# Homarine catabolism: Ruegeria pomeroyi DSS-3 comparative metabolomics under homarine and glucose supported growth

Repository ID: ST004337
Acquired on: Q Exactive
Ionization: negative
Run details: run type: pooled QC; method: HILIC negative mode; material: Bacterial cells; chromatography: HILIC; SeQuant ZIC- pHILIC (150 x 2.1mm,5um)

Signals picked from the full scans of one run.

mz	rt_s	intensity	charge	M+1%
161.0822	1204	1.1e5	-	-
158.0463	1204	8.4e4	-	-
156.0557	1204	8.4e4	-	-
119.0602	1204	8.3e4	-	-
160.0619	1204	7.4e4	-	-
241.0839	1204	5.5e4	-	-
108.0442	1204	5.2e4	-	-
151.0695	1204	4.2e4	-	-
127.0137	1204	3.8e4	-	-
122.0711	1204	3.8e4	-	-
76.0027	1205	5.8e4	-	-
61.0272	1205	4.6e4	-	-
158.0544	1205	3.7e4	-	-
168.0769	1205	3.5e4	-	-
226.0730	1205	3.3e4	-	-
61.0007	1206	2.7e5	-	-
237.0891	1206	3.3e4	-	-
188.9536	1207	7.8e4	-	-
199.0619	1209	3.9e4	-	-
80.0105	1210	5.5e4	-	-
155.0452	1210	4.5e4	-	-
73.0156	1211	3.7e4	-	-
227.0263	1211	3.5e4	-	-
112.0504	1211	3.4e4	-	-
180.0407	1211	3.3e4	-	-
153.0295	1211	3.3e4	-	-
61.0263	1212	5.1e4	-	-
61.0040	1212	4.6e4	-	-
61.0142	1212	4.4e4	-	-
136.9389	1212	4.0e4	-	-
123.8089	1212	3.8e4	-	-
97.0031	1212	3.4e4	-	-
200.0572	1212	5.0e4	-	-
141.0658	1212	5.0e4	-	-
164.0649	1212	4.3e4	-	-
182.0563	1212	3.6e4	-	-
147.0190	1213	3.7e4	-	-
61.0088	1214	6.9e4	-	-
227.0276	1214	4.1e4	-	-
176.0820	1215	4.3e4	-	-
272.9241	1216	4.9e4	-	-
61.0165	1217	8.1e4	-	-
143.0352	1219	3.8e4	-	-
82.9596	1221	3.4e4	-	-
94.9629	1222	3.5e4	-	-
61.0268	1223	4.8e4	-	-
101.0231	1224	1.4e5	-	-
96.9835	1224	4.2e4	-	-
210.0588	1226	9.4e4	-	-
144.9744	1226	3.9e4	-	-
141.0004	1227	7.1e4	-	-
158.0350	1227	5.3e4	-	-
188.0933	1227	4.1e4	-	-
338.8947	1227	3.9e4	-	-
61.0359	1228	9.4e4	-	-
61.0087	1228	7.9e4	-	-
99.0074	1228	3.9e4	-	-
182.0562	1228	3.9e4	-	-
178.0726	1228	3.7e4	-	-
220.0836	1228	3.3e4	-	-
173.0823	1229	1.3e5	-	-
173.1035	1229	8.5e4	-	-
89.0132	1229	8.0e4	-	-
180.0770	1229	5.1e4	-	-
143.0351	1229	3.9e4	-	-
169.0510	1229	3.3e4	-	-
162.0299	1230	6.9e4	-	-
200.0936	1230	5.6e4	-	-
158.0714	1230	5.2e4	-	-
174.0776	1230	4.8e4	-	-
123.0300	1230	4.5e4	-	-
92.0129	1230	4.3e4	-	-
192.0770	1230	4.2e4	-	-
156.9387	1230	3.3e4	-	-
61.0168	1231	8.4e4	-	-
138.0923	1232	7.1e4	-	-
211.0732	1232	4.3e4	-	-
242.1043	1232	3.7e4	-	-
229.0839	1232	3.4e4	-	-
183.1119	1233	3.6e5	-	-
96.0190	1234	3.8e4	-	-
143.0703	1234	3.7e4	-	-
95.0601	1235	4.6e4	-	-
255.0998	1235	4.3e4	-	-
227.0231	1235	4.3e4	-	-
174.9734	1235	3.4e4	-	-
223.0920	1236	3.6e4	-	-
79.0289	1237	5.3e4	-	-
120.0191	1238	1.0e5	-	-
115.0289	1238	5.9e4	-	-
215.0932	1238	5.6e4	-	-
213.0886	1238	4.7e4	-	-
185.0462	1238	4.6e4	-	-
237.0892	1238	4.4e4	-	-
190.0614	1238	4.0e4	-	-
241.0838	1238	3.4e4	-	-
210.0779	1239	6.0e4	-	-
123.0300	1239	5.0e4	-	-
243.0999	1239	4.4e4	-	-
103.0388	1239	4.1e4	-	-
125.0708	1239	3.8e4	-	-
162.0775	1240	5.9e4	-	-
172.0507	1240	4.4e4	-	-
157.0112	1241	4.0e4	-	-
151.0696	1241	3.3e4	-	-
61.0035	1242	7.4e4	-	-
168.0769	1242	4.6e4	-	-
119.0239	1243	1.3e5	-	-
123.0188	1243	1.3e5	-	-
76.9867	1243	1.2e5	-	-
76.0027	1243	7.5e4	-	-
217.0726	1243	4.9e4	-	-
147.0553	1243	4.9e4	-	-
237.1242	1243	4.8e4	-	-
218.0679	1243	4.8e4	-	-
164.0649	1243	4.6e4	-	-
196.0621	1243	4.4e4	-	-
108.0321	1243	4.0e4	-	-
66.0085	1243	3.2e5	-	-
114.0184	1243	1.4e5	-	-
142.0400	1243	5.4e4	-	-
159.0302	1243	5.2e4	-	-
207.0881	1243	5.0e4	-	-
165.0406	1243	4.7e4	-	-
219.0883	1243	4.4e4	-	-
246.9297	1243	4.1e4	-	-
93.0445	1243	3.9e4	-	-
220.0836	1243	3.6e4	-	-
127.0137	1243	3.5e4	-	-
204.0885	1245	5.7e4	-	-
112.0028	1245	4.0e4	-	-
169.0511	1245	3.8e4	-	-
126.0185	1246	3.8e4	-	-
177.0410	1247	5.1e4	-	-
61.0257	1247	5.0e4	-	-
96.0190	1247	3.7e4	-	-
82.0479	1247	3.3e4	-	-
174.9736	1247	3.3e4	-	-
242.1045	1248	4.8e4	-	-
182.0562	1248	4.8e4	-	-
61.0268	1249	4.2e4	-	-
89.0231	1250	5.2e4	-	-
103.0388	1250	4.2e4	-	-
105.9347	1250	3.9e4	-	-
115.0500	1254	5.1e4	-	-
79.0289	1254	3.6e4	-	-
107.0368	1256	3.7e4	-	-
115.0290	1257	3.4e4	-	-
211.0732	1257	3.3e4	-	-
338.8950	1258	3.4e4	-	-
96.9836	1259	4.1e4	-	-
198.0778	1259	1.1e5	-	-
135.0301	1259	9.4e4	-	-
141.0295	1259	7.7e4	-	-
174.0777	1259	6.3e4	-	-
167.0565	1259	5.9e4	-	-
156.0404	1259	4.9e4	-	-
99.0551	1259	4.8e4	-	-
196.0621	1259	4.8e4	-	-
126.0185	1259	4.7e4	-	-
190.0615	1259	4.7e4	-	-
153.0296	1259	4.6e4	-	-
219.0883	1259	4.6e4	-	-
158.0714	1259	4.5e4	-	-
123.0300	1259	4.2e4	-	-
137.0539	1259	4.2e4	-	-
115.0056	1259	3.8e4	-	-
185.0461	1259	3.7e4	-	-
117.0446	1259	3.6e4	-	-
239.1049	1259	3.5e4	-	-
108.0443	1259	3.4e4	-	-
93.0445	1259	3.3e4	-	-
169.0511	1259	3.3e4	-	-
98.0235	1260	3.5e5	-	-
93.0081	1260	2.1e5	-	-
84.9894	1260	5.6e4	-	-
71.0125	1260	4.5e4	-	-
146.0237	1260	3.9e4	-	-
127.0137	1260	3.8e4	-	-
220.0834	1260	3.7e4	-	-
86.0235	1261	3.5e5	-	-
130.0399	1261	3.5e5	-	-
186.0778	1261	2.5e5	-	-
202.0728	1261	1.6e5	-	-
133.0396	1261	1.4e5	-	-
94.0034	1261	1.3e5	-	-
110.0428	1261	1.2e5	-	-
216.0885	1261	1.2e5	-	-
201.0774	1261	1.1e5	-	-
165.0772	1261	1.0e5	-	-
200.0935	1261	6.0e4	-	-
97.0030	1261	6.0e4	-	-
182.0564	1261	5.7e4	-	-
176.0821	1261	5.6e4	-	-
203.0568	1261	5.6e4	-	-
168.0770	1261	5.2e4	-	-
172.0508	1261	5.1e4	-	-
192.0771	1261	4.9e4	-	-
176.0569	1261	4.8e4	-	-
122.0711	1261	4.6e4	-	-
199.0618	1261	4.6e4	-	-
229.0839	1261	4.5e4	-	-
94.0398	1261	4.4e4	-	-
139.0614	1261	4.1e4	-	-
255.0997	1261	3.9e4	-	-
147.0553	1261	3.6e4	-	-
164.0649	1261	3.4e4	-	-
139.0138	1261	3.3e4	-	-
153.0659	1261	3.3e4	-	-
61.0086	1264	4.5e4	-	-
226.0730	1264	3.5e4	-	-
61.0028	1266	5.4e4	-	-
155.0452	1266	5.2e4	-	-
165.0184	1267	3.8e4	-	-
258.9209	1267	3.6e4	-	-
61.0085	1268	5.4e4	-	-
162.9591	1268	4.0e4	-	-
61.0265	1268	3.9e4	-	-
166.9564	1268	3.6e4	-	-
61.0164	1269	6.7e4	-	-
156.9387	1270	3.3e4	-	-
214.0800	1272	9.0e4	-	-
61.0007	1273	2.6e5	-	-
80.0105	1273	4.2e4	-	-
105.9347	1273	3.6e4	-	-
61.0168	1274	6.6e4	-	-
61.0034	1275	7.1e4	-	-
241.0839	1275	4.6e4	-	-
168.0770	1275	4.4e4	-	-
189.0410	1275	4.1e4	-	-
338.8951	1275	3.5e4	-	-
66.0085	1276	3.5e5	-	-
69.0081	1276	1.4e5	-	-
76.9867	1276	1.4e5	-	-
108.0384	1276	7.7e4	-	-
168.0405	1276	6.2e4	-	-
123.0300	1276	4.4e4	-	-
220.0836	1276	4.2e4	-	-
182.0563	1276	3.9e4	-	-
94.0398	1276	3.9e4	-	-
117.0446	1276	3.7e4	-	-
217.0726	1276	3.7e4	-	-
116.0341	1277	7.0e4	-	-
200.0935	1277	5.6e4	-	-
176.0821	1277	4.4e4	-	-
99.0551	1277	4.2e4	-	-
79.0289	1277	4.0e4	-	-
115.0290	1277	4.0e4	-	-
227.0091	1277	4.0e4	-	-
61.0262	1278	7.2e4	-	-
61.0039	1278	4.8e4	-	-
156.0404	1279	3.9e4	-	-
61.0132	1279	3.8e4	-	-
112.9843	1282	3.4e5	-	-
96.9836	1282	3.7e4	-	-
157.0859	1282	3.7e4	-	-
169.0511	1285	3.3e4	-	-
162.9592	1285	3.3e4	-	-
156.9074	1286	2.4e5	-	-
203.0569	1286	5.6e4	-	-
141.0659	1286	5.5e4	-	-
143.0353	1286	4.6e4	-	-
153.0295	1286	3.9e4	-	-
227.0108	1286	3.8e4	-	-
183.1119	1286	3.7e4	-	-
246.0996	1286	3.5e4	-	-
237.0890	1286	3.4e4	-	-
226.0731	1287	3.9e4	-	-
143.0703	1287	3.4e4	-	-
115.0024	1287	3.3e4	-	-
103.0388	1288	3.6e4	-	-
160.9090	1289	7.2e4	-	-
61.0268	1289	4.8e4	-	-
167.0566	1289	4.1e4	-	-
214.0812	1290	7.9e4	-	-
177.0409	1290	5.3e4	-	-
116.9583	1290	5.1e4	-	-
123.0300	1290	3.8e4	-	-
227.2012	1290	3.4e4	-	-
218.0679	1291	3.9e4	-	-
176.0569	1291	3.8e4	-	-
157.9083	1292	6.8e4	-	-
248.9731	1292	5.6e4	-	-
164.0650	1292	3.6e4	-	-
61.0037	1293	4.9e4	-	-
156.9387	1293	4.1e4	-	-
158.9078	1294	7.8e4	-	-
171.1018	1294	4.0e4	-	-
222.9145	1294	3.9e4	-	-
61.0080	1296	4.8e4	-	-
241.0839	1297	3.9e4	-	-
94.0398	1298	5.0e4	-	-
338.8951	1298	4.3e4	-	-
97.0031	1298	3.8e4	-	-
200.0572	1299	4.9e4	-	-
180.0407	1299	3.9e4	-	-
181.0724	1301	3.6e4	-	-
144.9744	1302	3.8e4	-	-
117.0445	1302	3.5e4	-	-
112.9844	1304	3.5e5	-	-
61.0165	1304	7.4e4	-	-
229.0840	1304	5.2e4	-	-
243.0998	1304	3.3e4	-	-
152.0343	1304	3.3e4	-	-
99.0551	1305	4.1e4	-	-
115.0500	1305	4.0e4	-	-
78.9577	1305	3.5e4	-	-
199.1697	1306	4.5e4	-	-
188.0933	1306	3.5e4	-	-
166.9566	1306	3.3e4	-	-
132.9832	1308	2.3e5	-	-
157.0112	1308	3.8e4	-	-
86.0235	1309	3.2e5	-	-
192.0771	1309	3.8e4	-	-
147.0553	1309	3.5e4	-	-
190.0614	1309	3.5e4	-	-
119.0432	1309	3.3e4	-	-
237.1243	1309	3.3e4	-	-
174.0664	1311	8.1e4	-	-
232.0836	1311	5.0e4	-	-
243.0998	1311	4.0e4	-	-
156.0404	1311	3.8e4	-	-
185.0462	1311	3.6e4	-	-
117.0909	1311	3.4e4	-	-
164.0650	1312	4.2e4	-	-
167.0566	1312	4.1e4	-	-
97.0030	1313	4.6e4	-	-
214.9330	1315	6.5e4	-	-
84.9894	1315	5.9e4	-	-
61.0102	1315	3.8e4	-	-
112.0028	1315	3.6e4	-	-
174.9735	1316	3.8e4	-	-
61.0023	1318	7.8e4	-	-
61.0090	1318	7.0e4	-	-
255.0998	1318	4.6e4	-	-
338.8953	1318	4.6e4	-	-
213.0874	1318	4.0e4	-	-
242.1043	1319	3.4e4	-	-
280.9051	1320	6.8e4	-	-
107.0368	1320	5.7e4	-	-
123.0300	1320	3.6e4	-	-
88.0027	1321	1.7e5	-	-
182.0563	1321	6.2e4	-	-
95.0601	1321	5.0e4	-	-
176.0570	1321	4.5e4	-	-
85.0030	1321	4.1e4	-	-
167.0566	1321	4.0e4	-	-
136.0141	1321	4.0e4	-	-
102.0183	1321	3.5e4	-	-
93.0445	1321	4.5e4	-	-
141.0659	1322	4.1e4	-	-
169.0510	1322	4.0e4	-	-
196.0622	1322	3.4e4	-	-
100.0027	1323	7.5e4	-	-
207.0881	1323	5.1e4	-	-
61.0265	1323	5.1e4	-	-
143.0702	1323	4.2e4	-	-
144.9744	1324	4.0e4	-	-
227.0023	1325	5.1e4	-	-
218.0677	1325	4.4e4	-	-
157.9083	1325	4.1e4	-	-
246.0995	1325	3.3e4	-	-
217.0725	1326	5.9e4	-	-
230.1044	1326	5.2e4	-	-
164.0649	1326	4.4e4	-	-
61.0042	1327	5.0e4	-	-
96.9835	1328	3.6e4	-	-
82.9596	1329	3.9e4	-	-
61.0047	1332	4.7e4	-	-
61.0095	1333	5.9e4	-	-
150.9584	1333	3.4e4	-	-
237.1243	1334	4.9e4	-	-
190.0615	1334	4.6e4	-	-
112.0028	1334	4.4e4	-	-
95.0238	1335	3.7e5	-	-
82.0398	1335	2.7e5	-	-
149.0458	1335	2.1e5	-	-
90.0085	1335	1.6e5	-	-
177.0409	1335	8.9e4	-	-
115.0500	1335	6.2e4	-	-
107.0369	1335	5.4e4	-	-
85.0030	1335	4.4e4	-	-
109.0031	1335	4.4e4	-	-
158.0714	1335	4.3e4	-	-
128.0090	1335	3.9e4	-	-
96.0190	1335	3.9e4	-	-
103.0388	1335	3.6e4	-	-
220.0834	1336	4.5e4	-	-
230.0679	1336	3.8e4	-	-
240.0888	1336	3.5e4	-	-
61.0167	1337	9.2e4	-	-
92.0322	1337	6.6e4	-	-
174.0776	1337	5.5e4	-	-
168.0769	1337	4.9e4	-	-
115.0289	1337	4.7e4	-	-
226.9997	1337	4.5e4	-	-
199.0731	1337	4.5e4	-	-
241.0839	1337	4.5e4	-	-
244.0839	1337	4.2e4	-	-
167.0566	1337	3.9e4	-	-
